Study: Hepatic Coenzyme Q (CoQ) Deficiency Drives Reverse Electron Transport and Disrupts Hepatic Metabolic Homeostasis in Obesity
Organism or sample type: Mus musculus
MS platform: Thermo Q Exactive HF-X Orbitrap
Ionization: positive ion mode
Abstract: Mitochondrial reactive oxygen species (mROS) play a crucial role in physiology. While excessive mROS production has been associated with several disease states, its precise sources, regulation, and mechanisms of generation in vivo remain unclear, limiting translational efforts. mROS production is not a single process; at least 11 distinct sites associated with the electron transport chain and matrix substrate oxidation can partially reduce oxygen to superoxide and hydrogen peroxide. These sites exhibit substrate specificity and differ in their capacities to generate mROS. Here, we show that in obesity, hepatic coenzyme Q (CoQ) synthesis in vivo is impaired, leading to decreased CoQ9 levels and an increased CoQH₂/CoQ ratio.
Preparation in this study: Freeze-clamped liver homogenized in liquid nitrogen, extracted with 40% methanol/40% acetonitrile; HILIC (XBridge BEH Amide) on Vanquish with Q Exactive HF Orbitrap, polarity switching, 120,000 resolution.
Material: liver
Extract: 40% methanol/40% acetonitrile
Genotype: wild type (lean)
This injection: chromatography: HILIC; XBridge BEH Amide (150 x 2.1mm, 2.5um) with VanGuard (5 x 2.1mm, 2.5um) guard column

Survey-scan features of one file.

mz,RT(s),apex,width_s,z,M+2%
152.071,257,9.0e4,12,-,-
301.141,257,6.7e4,53,1,-
274.910,257,6.5e4,12,-,-
335.125,257,5.8e4,18,1,-
214.032,257,4.8e4,8,-,-
318.900,257,3.2e4,12,-,-
340.882,257,2.8e4,12,-,-
205.170,257,2.4e4,102,-,-
293.102,257,2.4e4,8,-,-
316.188,257,2.4e4,8,-,-
204.087,257,2.2e4,10,-,-
100.076,257,2.2e4,42,-,-
182.081,257,2.2e4,8,-,-
700.627,257,2.2e4,33,-,-
705.583,257,2.0e4,12,-,-
180.102,257,2.0e4,15,-,-
259.115,257,1.9e4,7,-,-
251.056,257,1.9e4,7,-,-
254.071,259,2.3e5,15,1,43
212.149,259,1.9e5,21,1,-
219.098,259,1.4e5,7,-,-
177.139,259,1.3e5,35,1,-
241.080,259,1.2e5,6,-,-
169.059,259,1.0e5,6,-,-
104.071,259,9.3e4,8,-,-
222.112,259,9.3e4,10,-,-
265.116,259,7.8e4,15,-,-
129.066,259,6.4e4,7,-,-
189.073,259,6.2e4,8,-,-
413.266,259,6.0e4,11,1,-
192.102,259,5.6e4,16,-,-
191.154,259,5.0e4,88,-,-
162.993,259,4.9e4,12,-,-
147.076,259,4.5e4,4,-,-
172.097,259,3.2e4,10,-,-
142.123,259,3.1e4,25,-,-
155.070,259,3.0e4,11,-,-
128.071,259,2.9e4,8,-,-
136.062,259,2.8e4,11,-,-
372.319,259,2.4e4,122,-,-
196.154,259,2.4e4,17,-,-
213.160,259,2.3e4,80,-,-
163.123,259,2.3e4,33,-,-
206.118,259,2.3e4,20,-,-
243.134,259,2.2e4,9,-,-
257.099,259,2.2e4,10,-,-
229.050,259,2.2e4,10,-,-
136.073,259,2.1e4,18,-,-
130.967,259,2.0e4,11,-,-
231.066,259,2.0e4,8,-,-
261.110,259,2.0e4,8,-,-
106.087,259,1.9e4,21,-,-
261.076,259,1.9e4,10,-,-
276.196,259,1.9e4,8,-,-
337.142,259,1.8e4,16,-,-
276.940,260,1.2e5,13,-,-
240.056,260,8.4e4,16,1,48
313.143,260,7.3e4,40,1,-
107.071,260,7.2e4,26,-,-
278.065,260,6.2e4,7,-,-
112.087,260,5.2e4,7,-,-
197.165,260,3.4e4,15,-,-
188.092,260,3.0e4,8,-,-
371.163,260,2.6e4,8,-,-
289.071,260,2.4e4,10,-,-
281.048,260,2.2e4,7,-,-
315.087,260,2.0e4,10,-,-
211.181,260,1.9e4,38,-,-
277.071,260,1.9e4,6,-,-
117.103,260,1.9e4,142,-,-
167.049,262,1.4e5,9,-,-
274.941,262,1.4e5,13,-,-
359.124,262,1.4e5,11,1,-
147.092,262,1.2e5,196,-,-
209.978,262,1.1e5,6,-,-
240.109,262,9.1e4,8,-,-
95.061,262,8.6e4,6,-,-
288.087,262,6.4e4,11,-,-
189.031,262,6.0e4,7,-,-
386.124,262,5.7e4,8,-,-
356.975,262,5.3e4,5,-,-
111.056,262,4.8e4,5,-,-
430.162,262,4.7e4,7,-,-
158.154,262,4.6e4,37,-,-
330.137,262,3.8e4,12,-,-
287.092,262,1.9e4,10,-,-
195.172,262,1.9e4,16,-,-
134.097,262,1.9e4,66,-,-
330.098,262,1.8e4,10,-,-
316.982,263,1.7e5,52,-,-
244.014,263,1.6e5,6,-,-
172.061,263,1.4e5,15,-,-
391.284,263,9.3e4,221,1,-
246.012,263,7.9e4,6,-,-
227.043,263,6.5e4,6,-,-
202.988,263,6.3e4,5,-,-
126.048,263,5.7e4,5,-,-
311.160,263,4.7e4,9,-,-
227.035,263,4.7e4,13,-,-
334.945,263,4.1e4,6,-,-
84.045,263,4.0e4,17,-,-
260.009,263,3.5e4,6,-,-
110.072,263,2.9e4,6,-,-
345.002,263,2.8e4,12,-,-
204.986,263,2.6e4,6,-,-
343.004,263,2.6e4,16,-,-
122.097,263,2.5e4,49,-,-
166.108,263,2.5e4,5,-,-
143.118,263,2.3e4,11,-,-
81.045,263,2.1e4,18,-,-
229.034,263,2.0e4,20,-,-
178.123,264,1.2e5,140,1,-
194.118,264,9.5e4,153,-,-
441.997,264,7.8e4,49,-,-
130.123,264,7.2e4,9,-,-
567.012,264,5.5e4,38,-,-
332.947,264,4.1e4,5,-,-
420.015,265,1.6e5,49,-,-
328.148,265,6.4e4,11,-,-
175.123,265,3.8e4,46,-,-
301.036,265,3.3e4,9,-,-
278.938,265,3.3e4,53,-,-
692.027,265,3.1e4,13,-,-
295.098,265,2.4e4,9,-,-
153.041,265,2.2e4,5,-,-
143.049,267,2.2e5,11,-,-
773.078,267,1.5e5,7,-,-
501.066,267,1.3e5,9,-,-
273.018,267,1.1e5,14,-,-
626.081,267,6.9e4,9,-,-
795.060,267,6.2e4,10,-,-
648.063,267,6.1e4,9,-,-
330.010,267,2.5e4,7,-,-
309.967,268,2.2e5,15,1,97
523.048,268,2.0e5,10,1,22
376.051,268,1.3e5,8,-,-
282.120,268,1.2e5,8,1,-
288.983,268,8.3e4,9,-,-
545.030,268,7.1e4,15,-,-
670.045,268,5.8e4,10,-,-
400.898,268,3.7e4,14,-,-
775.073,268,3.3e4,6,-,-
398.900,268,3.1e4,13,-,-
190.090,268,2.9e4,14,-,-
817.041,268,2.8e4,13,-,-
262.061,268,2.6e4,12,-,-
503.062,268,2.2e4,5,-,-
196.145,268,1.9e4,22,-,-
130.050,269,1.9e5,17,-,-
399.199,269,1.4e5,8,1,-
118.016,269,7.2e4,9,-,-
313.963,269,4.3e4,13,-,-
246.134,269,2.3e4,12,-,-
125.945,269,2.2e4,7,-,-
328.233,269,1.8e4,11,-,-
386.020,270,1.9e5,9,1,82
378.210,270,1.5e5,10,1,-
118.133,270,1.2e5,8,-,-
118.106,270,8.6e4,8,-,-
236.162,270,6.3e4,10,-,-
118.404,270,5.7e4,9,-,-
117.771,270,5.3e4,5,-,-
377.088,270,4.2e4,8,-,-
249.181,270,3.3e4,8,-,-
257.116,270,3.2e4,12,-,-
117.769,270,3.1e4,13,-,-
330.124,270,2.8e4,8,-,-
251.185,270,2.7e4,28,-,-
478.949,270,2.6e4,5,-,-
515.112,270,2.5e4,6,-,-
839.023,270,2.4e4,13,-,-
96.081,270,2.1e4,10,-,-
163.978,270,2.0e4,13,-,-
216.054,272,1.3e5,9,-,-
261.181,272,1.3e5,8,-,-
297.087,272,1.1e5,8,-,-
283.163,272,9.0e4,9,-,-
177.143,272,6.6e4,18,-,-
166.084,272,6.4e4,10,-,-
352.244,272,5.5e4,6,-,-
476.950,272,5.4e4,9,-,-
287.065,272,5.1e4,9,-,-
299.085,272,4.9e4,8,-,-
390.016,272,3.6e4,6,-,-
474.952,272,3.2e4,8,-,-
118.405,272,3.0e4,10,-,-
171.138,272,2.8e4,79,-,-
180.008,272,2.6e4,12,-,-
241.156,272,1.9e4,33,-,-
342.286,272,1.8e4,12,-,-
273.121,273,8.7e4,9,-,-
96.079,273,8.7e4,10,-,-
258.144,273,8.6e4,10,-,-
222.071,273,7.1e4,10,-,-
298.057,273,4.7e4,9,-,-
177.139,273,3.9e4,8,-,-
230.070,273,2.8e4,13,-,-
118.071,274,6.8e4,9,-,-
118.073,274,5.8e4,13,-,-
118.102,274,5.5e4,7,-,-
